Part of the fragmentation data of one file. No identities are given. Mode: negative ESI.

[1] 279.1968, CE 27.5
m/z	Relative intensity
261.1860	100
171.1019	85
279.1963	60
107.0855	41
59.0125	8
217.1960	8
262.1890	7
185.1173	6
235.1697	5
71.0127	4
237.0586	3
85.0280	2
104.8558	2

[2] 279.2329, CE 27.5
m/z	Relative intensity
279.2330	100
69.5150	3
98.1984	1
261.2234	1

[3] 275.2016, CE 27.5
m/z	Relative intensity
275.2016	100
231.2111	9
59.0125	5
177.1638	3
71.0123	1
257.1937	1
131.0958	1

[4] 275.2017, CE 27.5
m/z	Relative intensity
275.2016	100
231.2113	9
59.0126	6
177.1638	2
79.9561	1
80.9640	1
119.0487	1
71.0124	1
232.2157	1
233.1544	1
50.0362	1
120.9107	1

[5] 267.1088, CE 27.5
m/z	Relative intensity
71.0126	100
113.0234	69
59.0126	67
101.0232	65
85.0284	52
89.0233	45
161.0448	27
135.0306	21
73.0283	21
99.0078	20
267.1079	19
87.0076	17
105.0548	16
75.0075	15
119.0340	14
57.0331	11
72.9918	10
83.0128	10
159.0286	8
95.0125	8
55.0176	6
175.0242	5
219.9709	5
237.0878	5
249.0631	4
92.0250	4

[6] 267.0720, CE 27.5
m/z	Relative intensity
267.0693	100
113.0233	82
71.0125	62
85.0282	60
59.0125	42
133.0285	34
252.0637	27
87.0075	26
75.0075	25
175.0387	19
160.0158	17
99.0076	16
89.0230	16
134.0361	15
95.0125	13
193.0498	12
177.0188	11
149.0593	10
72.9919	9
57.0332	8
249.0610	8
91.0390	5
117.0183	5
175.0248	5
103.0026	4
129.0187	4
55.0176	3
101.0235	3

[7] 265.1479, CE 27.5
m/z	Relative intensity
96.9590	100
265.1479	68
79.9561	2

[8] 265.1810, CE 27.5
m/z	Relative intensity
247.1703	100
265.1810	88
171.1019	86
93.0698	18
203.1801	15
185.1172	10
59.0126	9
248.1729	5
172.1054	5
181.1230	4
125.0963	4
149.1333	3
71.0127	3
127.1115	2
69.0332	2
93.0939	2
96.9590	2
123.0440	2

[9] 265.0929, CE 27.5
m/z	Relative intensity
59.0125	100
89.0232	63
71.0126	62
101.0233	37
119.0340	27
113.0235	24
265.0923	18
85.0284	16
72.9919	6
95.0127	5
58.0047	4
83.0127	3
73.0283	3
131.0332	2
254.9250	2

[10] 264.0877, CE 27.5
m/z	Relative intensity
146.0450	100
102.0549	68
128.0343	63
264.0869	11
135.0443	4
193.0503	3
147.0481	2

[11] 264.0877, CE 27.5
m/z	Relative intensity
146.0450	100
102.0549	76
128.0343	61
264.0877	8
135.0440	3
147.0490	3
91.0542	2

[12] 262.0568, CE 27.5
m/z	Relative intensity
96.0442	100
85.0282	77
142.0137	45
70.0287	17
129.0179	17
158.0446	13
97.0282	12
99.0075	9
128.0341	8
57.0331	8
71.0124	8
87.0438	7
69.0332	7
172.0242	7
262.0573	5
138.0554	5
115.0389	5
141.0184	4
96.0077	4
98.0235	4
140.0343	4
111.0440	4
129.0092	4
182.0451	4
94.0288	3
126.0553	3
144.0294	3
72.9921	3

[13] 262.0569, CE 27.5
m/z	Relative intensity
96.0443	100
85.0283	68
142.0137	47
158.0452	18
129.0185	17
70.0286	14
97.0285	11
128.0345	8
87.0440	7
69.0334	7
99.0077	7
71.0127	6
59.0125	6
202.0349	5
57.0333	5
112.0393	5
115.0390	5
262.0580	5
98.0238	5
141.0189	4
111.0442	4
172.0241	4
156.0656	4
96.0080	4
140.0345	3
105.0003	3
110.0243	3
114.0183	3

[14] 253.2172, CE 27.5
m/z	Relative intensity
253.2171	100
98.2055	86
106.6048	31
73.2526	29
138.8633	28
118.9981	28
97.5382	26

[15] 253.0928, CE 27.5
m/z	Relative intensity
59.0125	100
101.0233	19
161.0442	15
89.0234	15
253.0916	14
71.0126	13
193.0716	13
157.0457	8
103.0241	8
99.0811	7

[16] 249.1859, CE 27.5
m/z	Relative intensity
249.1857	100
59.0125	2
205.1949	1
231.1739	1
205.1591	1

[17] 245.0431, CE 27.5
m/z	Relative intensity
78.9578	100
152.9951	69
245.0437	59
171.0058	30
96.9589	16
71.0126	9
59.0126	9
85.0284	8
101.0234	7
87.0076	7
119.0338	6
96.9686	6
94.9797	5
111.0075	4
72.9919	4
125.0241	3
80.9639	3
113.0232	3
129.0184	3
110.0239	2
115.0025	2
142.0135	2
57.0331	2
99.0074	2

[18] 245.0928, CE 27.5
m/z	Relative intensity
74.0235	100
203.0821	78
245.0928	58
116.0494	36
116.0344	29
58.0285	25
98.0236	23
70.0286	16
142.0653	9
72.0079	7
204.0854	7
201.1028	6
159.0917	5
59.0125	5
130.0651	5
78.9577	4
96.9684	4
72.0443	3

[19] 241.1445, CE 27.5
m/z	Relative intensity
165.1278	100
97.0649	13
197.1548	12
111.0807	12
241.1448	11
166.1312	9
209.1179	8
83.0489	7
225.0245	4
59.0125	4
163.1116	3
227.1288	2
57.0333	2
64.0975	2
223.1700	2
57.0296	2
109.0289	2
165.0167	2

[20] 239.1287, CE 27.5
m/z	Relative intensity
85.0283	100
239.1287	87
221.1179	47
83.0490	24
57.0333	15
84.0204	9
155.1069	6
81.0334	6
171.1019	6
193.1226	6
83.0127	5
97.0285	4
110.0363	4
195.1387	4
177.1278	4
222.1212	4
86.0316	3
55.0175	3
142.0258	3
109.0647	3
59.0125	2

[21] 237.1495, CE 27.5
m/z	Relative intensity
237.1496	100
59.0126	73
123.0806	65
97.0648	52
69.0334	25
147.1173	14
175.1486	11
179.1071	10
139.0755	10
167.0705	8
121.1015	8
71.0127	7
123.0082	7
193.1590	7
219.1380	7
85.0283	7
57.0331	5
56.0056	4
101.0234	4
73.0284	4
124.0845	4
76.0533	3
141.9936	3
83.0487	3
149.0604	3
64.0376	3
197.9862	3
72.9517	3

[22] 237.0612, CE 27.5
m/z	Relative intensity
87.0076	100
237.0615	41
75.0076	28
129.0183	22
59.0126	15
71.0126	15
72.9919	11
101.0234	10
85.0284	10
99.0074	5
97.0283	5
89.0232	5
147.0292	5
57.0334	5
74.0234	4
113.0236	4
83.0126	4
73.0285	3
133.0144	3
88.0114	3
205.2102	3

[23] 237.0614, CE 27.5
m/z	Relative intensity
87.0076	100
237.0614	36
75.0075	33
129.0184	19
71.0126	13
85.0284	12
59.0126	12
72.9920	9
101.0233	7
89.0235	6
113.0237	5
73.0284	5
57.0333	4
78.9579	4
99.0076	3
133.0137	3
116.0343	2
147.0291	2
153.8241	2
175.7978	2

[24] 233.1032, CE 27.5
m/z	Relative intensity
217.0717	100
233.1032	90
149.0087	78
218.0732	10
134.9930	8
74.9894	7
150.0082	5
161.0632	5
93.0001	5
136.9721	3
159.0841	2
59.0126	2

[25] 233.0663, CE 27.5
m/z	Relative intensity
59.0125	100
173.0447	46
93.0334	18
233.0662	8
111.0441	5
155.0339	4
67.0176	3
174.0482	2
137.0235	2

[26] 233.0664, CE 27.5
m/z	Relative intensity
59.0125	100
173.0447	15
93.0334	9
111.0440	4
233.0658	2
155.0346	2

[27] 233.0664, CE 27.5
m/z	Relative intensity
59.0126	100
173.0449	27
233.0666	10
93.0334	9
155.0344	3
111.0441	3

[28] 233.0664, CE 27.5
m/z	Relative intensity
59.0126	100
173.0448	11
93.0334	7
233.0668	4
111.0441	3
155.0342	2

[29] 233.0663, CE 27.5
m/z	Relative intensity
59.0125	100
173.0448	39
93.0333	21
233.0660	11
111.0441	5
67.0177	4
155.0341	4
71.0125	4
83.0490	2
137.0235	2

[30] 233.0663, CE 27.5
m/z	Relative intensity
59.0125	100
173.0447	75
93.0334	25
104.0342	16
233.0664	15
130.0323	10
111.0440	8
71.0126	7
67.0176	5
155.0341	5
137.0236	4
105.0003	4
87.0076	4
73.0282	4
174.0482	3
101.0234	3
71.0491	2
174.0226	2

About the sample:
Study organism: Albizia julibrissin
Acquired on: Q Exactive
Project: Reference metabolome of Albizia julibrissin, several tissues, redundant spectra removed
